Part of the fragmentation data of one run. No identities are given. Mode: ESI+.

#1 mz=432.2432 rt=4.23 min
107.0872[5]
125.0983[5]
153.0945[6]
171.0994[9]
189.1088[9]
227.1271[64]
235.1302[7]
239.1279[5]
245.1377[100]
246.1412[13]
397.2226[25]
415.2308[62]
416.2368[19]
430.2728[6]

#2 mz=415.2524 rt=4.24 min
93.0685[16]
107.0565[16]
110.0353[18]
123.0468[16]
125.0962[26]
153.0912[17]
171.1041[33]
172.1019[16]
227.1278[100]
230.9590[18]
235.1327[26]
259.0901[26]
359.1321[17]
363.7098[17]

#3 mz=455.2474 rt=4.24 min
125.1021[10]
155.0918[11]
164.1088[11]
239.1253[100]
240.1271[13]
241.1262[11]
246.1435[14]
247.1095[12]
249.0890[13]
277.1699[10]
320.1406[11]
439.2646[14]
453.1923[11]
453.2472[12]

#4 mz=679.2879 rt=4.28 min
108.0752[7]
133.0667[7]
151.0818[8]
277.0980[8]
325.1944[12]
337.1032[62]
338.1041[14]
365.1337[100]
366.1364[21]
367.1467[9]
370.2001[8]
563.6051[8]
599.5451[8]
606.3463[7]

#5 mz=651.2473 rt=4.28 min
119.0848[5]
193.0891[5]
205.1156[5]
211.1451[5]
227.1462[5]
269.1492[5]
328.0441[5]
335.1734[7]
337.1044[100]
338.1100[13]
345.8651[5]
365.1342[10]
366.1336[6]
649.3141[9]

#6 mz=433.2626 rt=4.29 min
97.0992[8]
125.0962[13]
135.0780[8]
171.1018[11]
189.1131[17]
227.1292[56]
228.1338[9]
245.1377[41]
293.2165[8]
397.2209[44]
398.2234[7]
415.2326[100]
416.2324[21]
417.2381[8]

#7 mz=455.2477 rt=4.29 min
135.0443[34]
160.9882[34]
173.0404[38]
175.0182[41]
191.9606[41]
245.1372[39]
251.0780[44]
261.1147[100]
283.1446[38]
301.1274[38]
383.1599[36]
419.2430[36]
441.2670[39]
453.2669[41]

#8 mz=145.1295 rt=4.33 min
98.0675[13]
99.0842[11]
103.0748[100]
109.0993[73]
110.1021[18]
115.0732[25]
116.0764[12]
117.0913[76]
121.1048[14]
122.0179[13]
127.1114[24]
136.9480[12]
143.0790[12]
143.1042[12]

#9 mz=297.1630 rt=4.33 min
103.0560[3]
107.0489[100]
108.0532[10]
121.0654[4]
127.0512[4]
133.0663[11]
161.1396[3]
164.9863[3]
195.1197[4]
233.1550[4]
253.1120[4]
258.2441[3]
268.0901[4]
295.1870[7]

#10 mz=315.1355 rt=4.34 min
105.0320[30]
107.0502[28]
108.0507[15]
133.0673[12]
149.0592[100]
150.0587[17]
151.0661[6]
185.1188[6]
237.0942[6]
255.0446[6]
277.2275[6]
295.2084[7]
296.2308[7]
297.1521[6]

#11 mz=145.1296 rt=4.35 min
99.0289[21]
99.0783[19]
102.0151[18]
103.0760[100]
109.1033[22]
110.1021[15]
115.0767[49]
117.0900[80]
127.1073[18]
131.9612[18]
143.0672[17]

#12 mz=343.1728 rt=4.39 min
105.0332[40]
106.0384[13]
127.1118[7]
163.0752[100]
163.1068[6]
164.0766[19]
199.0584[10]
209.0614[8]
215.0200[6]
232.0815[7]
246.1217[6]
249.0690[7]
293.2050[10]
311.1714[7]

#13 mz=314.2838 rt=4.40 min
95.0820[12]
105.0346[21]
129.0628[7]
136.1111[7]
149.0596[100]
153.0975[6]
155.1043[8]
163.0854[8]
241.0356[7]
248.2388[11]
259.1768[7]
273.1077[7]
278.2455[21]
295.2250[10]

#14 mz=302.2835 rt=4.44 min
183.1744[6]
200.1985[4]
234.2252[2]
236.2365[19]
237.2392[3]
248.2377[3]
249.2202[6]
254.2459[5]
264.2330[3]
266.2477[100]
267.2503[22]
268.2485[3]
284.2580[11]

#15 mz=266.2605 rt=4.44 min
93.0565[64]
109.1019[55]
121.0872[67]
136.0744[55]
149.0964[57]
189.0187[69]
200.1173[57]
207.1423[62]
245.0932[74]
246.2312[79]
248.2348[100]
249.1504[60]
251.1221[55]
264.2281[88]

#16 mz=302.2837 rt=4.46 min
106.0650[5]
112.0809[4]
123.0843[4]
183.1724[5]
236.2366[25]
237.2354[7]
244.0981[4]
248.2429[7]
254.2470[6]
264.2361[6]
266.2472[100]
267.2500[22]
268.2546[5]
284.2554[6]

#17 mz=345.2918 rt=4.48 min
98.0577[8]
105.0324[52]
146.0819[8]
163.0759[88]
164.0794[29]
169.1212[11]
226.2170[100]
227.2199[13]
242.1110[8]
256.0490[8]
285.1390[8]
291.1893[8]
299.2672[10]
338.0189[8]

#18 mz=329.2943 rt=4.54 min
97.0992[7]
105.0327[32]
121.0308[7]
123.0446[6]
135.1182[7]
149.0594[100]
165.0553[7]
165.0935[7]
169.1703[6]
180.1106[6]
183.1494[7]
266.2538[9]
273.1864[8]
297.2343[7]

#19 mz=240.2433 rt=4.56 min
101.0454[13]
105.0344[52]
106.0405[12]
112.0741[12]
112.9769[15]
155.0398[13]
161.0967[20]
163.0753[100]
164.0783[15]
183.1714[35]
190.0755[15]
193.1084[13]
208.1252[15]
219.1124[13]

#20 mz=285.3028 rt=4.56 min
106.0844[51]
113.0614[26]
115.0405[23]
141.9491[22]
151.9776[27]
163.0738[22]
181.0405[23]
198.0301[26]
211.0990[31]
226.2302[23]
240.2321[100]
254.1595[24]
265.1842[26]
267.1858[27]

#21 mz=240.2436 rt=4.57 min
105.0348[72]
106.0344[11]
107.0401[13]
108.9763[11]
109.1009[14]
149.0286[11]
149.1354[12]
163.0752[100]
164.0821[11]
165.0783[11]
168.0551[13]
183.1745[33]
198.0022[11]
200.0809[12]

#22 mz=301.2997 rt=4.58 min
113.0573[9]
113.0974[6]
121.0961[5]
122.1113[7]
133.0943[5]
141.9587[6]
238.1333[7]
240.2312[100]
241.2327[23]
265.1455[5]
265.1779[7]
267.1599[6]
283.1783[6]
299.1828[15]

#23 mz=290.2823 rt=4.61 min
106.0864[8]
109.1028[2]
228.1992[2]
229.0801[2]
254.2479[9]
255.2522[2]
272.2607[11]
273.2603[3]
275.1924[3]
288.2900[100]

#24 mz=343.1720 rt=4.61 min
105.0331[33]
113.0613[5]
127.0421[5]
135.1205[5]
145.0981[9]
147.1194[5]
162.9391[5]
163.0752[100]
164.0812[9]
240.2302[49]
241.2364[12]
248.1752[5]
289.1841[5]
341.2617[5]

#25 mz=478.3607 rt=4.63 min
167.0767[17]
221.0738[16]
223.0234[16]
227.1310[21]
267.1566[18]
277.2003[16]
298.2713[21]
316.2851[100]
317.2905[49]
382.1868[16]
382.2323[19]
391.1548[18]
458.2343[24]
460.3241[19]

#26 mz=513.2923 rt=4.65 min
125.0931[41]
141.1163[50]
187.1072[41]
242.1695[47]
251.1850[48]
261.1132[100]
279.1969[48]
302.1667[41]
304.1401[45]
346.1570[47]
349.2083[48]
353.0908[45]
411.2824[43]
494.2831[53]

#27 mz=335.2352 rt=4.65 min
105.0354[28]
135.0788[28]
146.9723[27]
149.0625[62]
150.0631[100]
214.1634[28]
236.0878[30]
239.1251[28]
248.1156[30]
262.1651[31]
271.1665[28]
279.2259[31]
316.2818[67]
327.0650[28]

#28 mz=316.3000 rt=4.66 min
105.0334[15]
107.0733[7]
111.1183[5]
123.1155[5]
149.0596[61]
150.0650[7]
214.2163[6]
250.2538[18]
251.2555[6]
262.2522[7]
280.2618[100]
281.2655[22]
282.2650[5]
298.2726[20]

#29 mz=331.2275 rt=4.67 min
105.0334[29]
125.0943[19]
148.9386[7]
149.0603[100]
150.0650[15]
171.1019[53]
189.1107[32]
190.1172[8]
223.1571[7]
225.1627[7]
277.2167[11]
295.2301[10]
313.1929[9]
314.1984[10]

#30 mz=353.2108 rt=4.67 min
137.1295[35]
152.9473[32]
163.0686[30]
171.0790[32]
193.1221[32]
194.1375[46]
233.2247[30]
234.0179[32]
240.0731[34]
311.1816[31]
319.2338[32]
333.2394[35]
337.2331[31]
351.2148[100]

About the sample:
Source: Homo sapiens
Mass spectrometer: maXis
Material: skin swab
Project: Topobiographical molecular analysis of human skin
